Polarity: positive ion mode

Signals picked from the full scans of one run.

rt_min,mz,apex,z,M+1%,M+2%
12.53,154.979,7.1e1,-,-,-
12.53,100.011,2.2e1,-,-,-
12.53,453.771,8.1e0,-,-,-
12.53,133.926,6.1e0,-,-,-
12.54,108.027,1.1e1,-,-,-
12.54,146.984,1.0e1,-,-,-
12.55,126.966,2.1e1,-,-,-
12.56,335.267,1.4e1,-,-,-
12.56,258.923,1.0e1,-,-,-
12.56,249.909,1.0e1,-,-,-
12.56,149.019,2.5e1,-,-,-
12.56,153.953,1.6e1,-,-,-
12.57,159.972,1.6e1,-,-,-
12.57,100.958,7.1e0,-,-,-
12.58,144.990,1.6e1,-,-,-
12.59,125.971,2.4e1,-,-,-
12.59,126.971,2.1e1,-,-,-
12.59,102.023,8.1e0,-,-,-
12.60,301.146,3.1e1,-,-,-
12.60,156.988,2.7e1,-,-,-
12.60,408.787,6.1e0,-,-,-
12.61,274.851,1.5e1,-,-,-
12.61,130.970,3.4e1,-,-,-
12.61,109.020,7.1e0,-,-,-
12.62,108.965,1.7e1,-,-,-
12.62,148.952,4.1e0,-,-,-
12.63,151.989,1.3e1,-,-,-
12.63,326.831,4.4e0,-,-,-
12.63,112.446,4.1e0,-,-,-
12.64,165.988,5.1e1,-,-,-
12.65,155.976,1.2e1,-,-,-
12.65,101.002,8.1e0,-,-,-
12.67,100.009,1.6e1,-,-,-
12.67,114.017,1.0e1,-,-,-
12.67,536.510,4.1e0,-,-,-
12.68,110.019,7.0e1,-,-,-
12.68,124.957,1.3e1,-,-,-
12.68,102.038,8.1e0,-,-,-
12.69,100.964,8.4e0,-,-,-
12.70,165.983,4.1e1,-,-,-
